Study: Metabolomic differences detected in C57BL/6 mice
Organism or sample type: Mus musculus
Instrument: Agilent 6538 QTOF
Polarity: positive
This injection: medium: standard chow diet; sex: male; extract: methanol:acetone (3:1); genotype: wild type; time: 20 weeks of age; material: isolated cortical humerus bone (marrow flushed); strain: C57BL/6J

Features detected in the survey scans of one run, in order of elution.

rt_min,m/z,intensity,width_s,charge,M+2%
5.86,206.020,4.0e3,27,-,-
5.86,471.122,3.6e3,16,-,-
5.86,127.959,1.8e3,12,-,-
5.86,321.971,1.5e3,14,-,-
5.86,269.900,1.5e3,15,-,-
5.86,889.561,1.5e3,15,-,-
5.86,509.072,1.5e3,14,-,-
5.86,332.091,1.4e3,8,-,-
5.86,228.002,1.3e3,29,-,-
5.88,452.158,9.1e3,19,1,-
5.88,550.318,7.0e3,7,-,-
5.88,917.521,2.4e3,7,-,-
5.88,460.262,2.3e3,19,-,-
5.88,598.221,2.3e3,22,-,-
5.88,507.073,2.0e3,18,-,-
5.88,958.497,1.8e3,8,-,-
5.88,553.079,1.5e3,12,-,-
5.88,960.502,1.3e3,5,-,-
5.88,254.866,1.2e3,11,-,-
5.88,565.035,1.1e3,7,-,-
5.90,876.540,7.5e3,7,1,-
5.90,310.016,4.0e3,25,-,-
5.90,489.113,3.8e3,20,-,-
5.90,507.081,2.5e3,14,-,-
5.90,533.278,2.3e3,15,-,-
5.90,296.038,1.8e3,12,-,-
5.90,531.264,1.7e3,19,-,-
5.90,488.306,1.3e3,11,-,-
5.90,351.161,1.2e3,7,-,-
5.93,474.139,7.3e3,15,1,-
5.93,288.032,4.5e3,26,-,-
5.93,440.308,4.3e3,11,-,-
5.93,395.097,3.2e3,16,-,-
5.93,160.092,1.5e3,8,-,-
5.93,550.098,1.4e3,34,-,-
5.95,862.619,2.8e3,8,-,-
5.95,496.215,2.6e3,10,-,-
5.95,934.502,2.1e3,5,1,92
5.95,892.521,1.9e3,26,-,-
5.95,894.543,1.8e3,16,-,-
5.95,999.506,1.3e3,8,-,-
5.97,860.601,5.0e3,8,1,-
5.97,444.756,4.2e3,8,-,-
5.97,445.754,3.8e3,8,-,-
5.97,548.101,2.6e3,18,-,-
5.97,848.031,2.4e3,5,-,-
5.97,937.517,2.3e3,7,-,-
5.97,922.458,2.0e3,8,-,-
5.97,941.545,1.7e3,5,-,-
5.97,546.100,1.5e3,16,-,-
5.97,589.305,1.5e3,7,-,-
5.97,169.163,1.5e3,16,-,-
5.97,939.529,1.4e3,7,-,-
5.99,868.515,7.4e3,8,1,-
5.99,835.021,7.0e3,7,-,-
5.99,872.544,6.9e3,10,1,-
5.99,120.078,6.4e3,84,-,-
5.99,842.555,5.5e3,5,1,-
5.99,870.530,4.9e3,7,1,-
5.99,840.565,4.4e3,8,1,-
5.99,849.538,4.3e3,10,-,-
5.99,445.762,4.3e3,8,-,-
5.99,850.531,4.0e3,10,-,-
5.99,443.745,3.5e3,8,2,-
5.99,912.508,3.4e3,10,-,-
5.99,948.488,3.2e3,10,1,-
5.99,902.476,2.8e3,5,1,-
5.99,929.492,2.5e3,15,-,-
5.99,924.484,2.4e3,18,1,108
5.99,917.536,2.1e3,10,1,-
5.99,850.041,2.0e3,5,-,-
5.99,847.027,2.0e3,5,-,-
5.99,180.100,1.7e3,5,-,-
5.99,975.517,1.7e3,8,-,-
5.99,972.483,1.7e3,10,1,-
5.99,983.557,1.5e3,8,-,-
6.02,886.502,9.0e3,8,1,59
6.02,383.161,8.8e3,10,-,-
6.02,357.241,8.1e3,18,1,-
6.02,361.163,6.5e3,11,-,-
6.02,913.513,6.4e3,10,1,-
6.02,836.027,6.0e3,7,-,-
6.02,898.459,5.7e3,8,1,74
6.02,829.042,4.9e3,7,-,-
6.02,908.486,4.6e3,10,-,-
6.02,113.939,4.4e3,11,-,-
6.02,896.524,4.0e3,10,-,-
6.02,363.155,3.6e3,10,-,-
6.02,823.015,3.4e3,10,-,-
6.02,947.481,3.2e3,10,-,-
6.02,834.017,3.1e3,5,-,-
6.02,944.460,2.5e3,10,1,-
6.02,930.487,2.4e3,8,-,-
6.02,422.753,2.2e3,11,2,-
6.02,995.504,1.9e3,14,-,-
6.02,1239.313,1.7e3,8,-,-
6.02,971.487,1.7e3,11,-,-
6.02,1278.693,1.6e3,5,-,-
6.02,1008.545,1.5e3,7,-,-
6.02,213.139,1.2e3,37,-,-
